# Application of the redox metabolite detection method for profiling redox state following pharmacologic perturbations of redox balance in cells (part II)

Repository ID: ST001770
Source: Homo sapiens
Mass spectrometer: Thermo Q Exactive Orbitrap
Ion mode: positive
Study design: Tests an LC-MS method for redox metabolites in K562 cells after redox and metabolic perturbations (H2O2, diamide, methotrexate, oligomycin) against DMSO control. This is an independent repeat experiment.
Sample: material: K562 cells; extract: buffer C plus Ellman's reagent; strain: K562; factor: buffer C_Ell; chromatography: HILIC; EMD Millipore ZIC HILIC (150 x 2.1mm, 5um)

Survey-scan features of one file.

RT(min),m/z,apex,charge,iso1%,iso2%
5.41,333.333,1.1e5,-,-,-
5.41,75.031,1.1e5,-,-,-
5.41,145.170,1.1e5,-,-,-
5.41,438.378,1.0e5,-,-,-
5.41,814.629,1.0e5,-,-,-
5.41,167.154,1.0e5,-,-,-
5.41,567.083,1.0e5,-,-,-
5.41,282.221,8.8e4,-,-,-
5.41,444.331,8.5e4,-,-,-
5.41,744.587,7.6e4,-,-,-
5.41,200.184,6.7e4,-,-,-
5.44,132.108,9.7e5,-,-,-
5.44,132.142,3.5e5,-,-,-
5.44,163.133,1.9e5,-,-,-
5.44,171.138,1.8e5,-,-,-
5.44,298.096,1.8e5,-,-,-
5.44,183.078,1.4e5,-,-,-
5.44,517.420,1.2e5,-,-,-
5.44,252.997,1.1e5,-,-,-
5.44,537.165,1.1e5,-,-,-
5.44,436.341,8.5e4,-,-,-
5.44,262.143,5.5e4,-,-,-
5.48,259.103,8.5e5,-,-,-
5.48,425.300,3.6e5,-,-,-
5.48,269.124,1.7e5,-,-,-
5.48,231.097,1.7e5,-,-,-
5.48,204.106,1.5e5,-,-,-
5.48,205.118,1.5e5,-,-,-
5.48,772.968,1.4e5,-,-,-
5.48,320.133,1.3e5,-,-,-
5.48,358.233,1.1e5,-,-,-
5.48,143.154,1.0e5,-,-,-
5.48,171.076,9.0e4,-,-,-
5.48,836.584,8.9e4,-,-,-
5.48,874.867,6.8e4,-,-,-
5.51,121.072,2.9e5,-,-,-
5.51,204.087,1.4e5,-,-,-
5.51,488.357,1.1e5,-,-,-
5.51,251.185,9.9e4,-,-,-
5.51,205.104,7.3e4,-,-,-
5.51,653.102,6.6e4,-,-,-
5.51,456.916,5.0e4,-,-,-
5.55,173.092,5.8e5,-,-,-
5.55,155.081,4.0e5,-,-,-
5.55,85.028,3.7e5,-,-,-
5.55,100.112,1.5e5,-,-,-
5.55,383.399,1.1e5,-,-,-
5.55,440.267,8.9e4,-,-,-
5.55,126.055,8.1e4,-,-,-
5.55,164.070,6.9e4,-,-,-
5.59,228.097,1.1e6,1,9,-
5.59,284.196,8.8e5,1,14,-
5.59,339.263,7.1e5,-,-,-
5.59,266.088,5.5e5,-,-,-
5.59,205.120,4.0e5,-,-,-
5.59,76.076,3.6e5,-,-,-
5.59,216.098,2.9e5,-,-,-
5.59,431.383,2.5e5,1,22,-
5.59,428.275,2.2e5,-,-,-
5.59,210.196,2.0e5,-,-,-
5.59,227.086,1.7e5,-,-,-
5.59,710.199,1.5e5,-,-,-
5.59,620.435,1.4e5,-,-,-
5.59,442.036,1.3e5,-,-,-
5.59,464.372,1.2e5,-,-,-
5.59,560.469,1.1e5,-,-,-
5.59,372.065,9.3e4,-,-,-
5.59,169.133,7.4e4,-,-,-
5.59,367.004,7.1e4,-,-,-
5.59,244.117,5.9e4,-,-,-
5.59,246.144,5.9e4,-,-,-
5.59,837.588,5.4e4,-,-,-
5.62,284.098,4.8e5,-,-,-
5.62,202.118,4.4e5,-,-,-
5.62,204.044,3.0e5,-,-,-
5.62,208.169,1.3e5,-,-,-
5.62,102.091,1.1e5,-,-,-
5.62,206.048,8.1e4,-,-,-
5.62,123.040,7.1e4,-,-,-
5.62,460.268,6.8e4,-,-,-
5.66,194.084,6.4e5,-,-,-
5.66,145.049,5.6e5,-,-,-
5.66,116.070,4.3e5,-,-,-
5.66,300.120,3.4e5,-,-,-
5.66,187.126,2.3e5,-,-,-
5.66,146.980,2.1e5,-,-,-
5.66,204.137,1.9e5,-,-,-
5.66,312.110,1.0e5,-,-,-
5.66,192.050,8.9e4,-,-,-
5.66,252.997,8.9e4,-,-,-
5.66,400.243,8.0e4,-,-,-
5.66,282.221,5.4e4,-,-,-
5.69,177.113,1.5e5,-,-,-
5.69,151.096,1.5e5,-,-,-
5.69,139.050,1.4e5,-,-,-
5.69,136.021,1.4e5,-,-,-
5.69,350.181,1.1e5,-,-,-
5.69,195.101,1.0e5,-,-,-
5.69,168.090,9.7e4,-,-,-
5.69,84.081,8.8e4,-,-,-
5.69,257.149,8.5e4,-,-,-
5.73,177.058,1.8e5,-,-,-
5.73,106.086,1.4e5,-,-,-
5.73,426.303,1.1e5,-,-,-
5.73,159.117,1.1e5,-,-,-
5.73,211.069,9.8e4,-,-,-
5.73,131.895,9.0e4,-,-,-
5.73,205.086,8.3e4,-,-,-
5.73,80.049,6.8e4,-,-,-
5.76,92.110,6.4e5,-,-,-
5.76,86.094,4.9e5,-,-,-
5.76,132.142,4.0e5,-,-,-
5.76,408.970,3.4e5,-,-,-
5.76,86.099,3.3e5,-,-,-
5.76,160.097,2.7e5,-,-,-
5.76,371.236,2.1e5,-,-,-
5.76,86.117,1.8e5,-,-,-
5.76,132.118,1.8e5,-,-,-
5.76,119.085,1.5e5,-,-,-
5.76,86.092,1.3e5,-,-,-
5.76,203.081,1.0e5,-,-,-
5.76,138.116,9.7e4,-,-,-
5.76,325.142,8.9e4,-,-,-
5.76,172.169,8.4e4,-,-,-
5.76,73.065,8.3e4,-,-,-
5.76,193.133,7.5e4,-,-,-
5.80,133.099,6.7e5,-,-,-
5.80,416.260,2.3e5,-,-,-
5.80,87.093,2.2e5,-,-,-
5.80,321.201,1.9e5,-,-,-
5.80,204.087,1.6e5,-,-,-
5.80,554.334,1.5e5,-,-,-
5.80,176.092,1.4e5,-,-,-
5.80,216.066,1.4e5,-,-,-
5.80,342.169,1.1e5,-,-,-
5.80,198.128,1.1e5,-,-,-
5.80,158.096,1.1e5,-,-,-
5.80,517.420,9.4e4,-,-,-
5.80,337.110,9.3e4,-,-,-
5.80,213.093,8.7e4,-,-,-
5.84,440.942,1.1e6,1,18,8
5.84,176.065,5.6e5,-,-,-
5.84,118.051,5.1e5,-,-,-
5.84,132.061,3.6e5,-,-,-
5.84,332.330,2.7e5,-,-,-
5.84,118.079,2.7e5,-,-,-
5.84,432.237,2.3e5,-,-,-
5.84,189.087,2.3e5,-,-,-
5.84,86.075,1.7e5,-,-,-
5.84,236.124,1.3e5,-,-,-
5.87,137.046,5.2e5,-,-,-
5.87,288.191,2.7e5,-,-,-
5.87,140.068,2.2e5,-,-,-
5.87,257.147,2.1e5,-,-,-
5.87,263.075,1.8e5,-,-,-
5.87,115.075,1.6e5,-,-,-
5.87,366.186,1.6e5,-,-,-
5.87,291.069,1.6e5,-,-,-
5.87,329.141,1.4e5,-,-,-
5.87,252.101,1.4e5,-,-,-
5.87,257.074,1.4e5,-,-,-
5.87,251.185,1.3e5,-,-,-
5.87,159.149,1.0e5,-,-,-
5.87,111.055,6.2e4,-,-,-
5.91,118.080,7.6e5,-,-,-
5.91,358.233,1.2e5,-,-,-
5.91,269.087,1.2e5,-,-,-
5.91,304.247,8.3e4,-,-,-
5.94,420.331,4.7e5,-,-,-
5.94,258.108,3.9e5,-,-,-
5.94,176.139,3.0e5,-,-,-
5.94,126.066,2.9e5,-,-,-
5.94,193.095,1.8e5,-,-,-
5.94,89.107,1.8e5,-,-,-
5.94,146.081,1.8e5,-,-,-
5.94,652.029,1.6e5,-,-,-
5.94,312.110,1.5e5,-,-,-
5.94,178.122,1.4e5,-,-,-
5.94,118.226,1.2e5,-,-,-
5.94,576.409,1.2e5,-,-,-
5.94,122.096,1.1e5,-,-,-
5.94,488.357,9.2e4,-,-,-
5.94,383.398,7.7e4,-,-,-
5.98,174.123,7.7e5,-,-,-
5.98,176.091,1.4e5,-,-,-
5.98,477.151,8.5e4,-,-,-
6.02,150.051,4.2e5,-,-,-
6.02,188.061,2.2e5,-,-,-
6.02,237.196,1.8e5,-,-,-
6.02,340.267,1.4e5,-,-,-
6.02,183.078,1.2e5,-,-,-
6.02,325.142,1.0e5,-,-,-
6.02,185.165,9.4e4,-,-,-
6.02,97.991,8.5e4,-,-,-
6.02,300.201,5.2e4,-,-,-
6.05,158.081,7.1e5,-,-,-
6.05,90.066,3.8e5,-,-,-
6.05,166.107,3.4e5,-,-,-
6.05,194.022,3.2e5,-,-,-
6.05,156.051,1.7e5,-,-,-
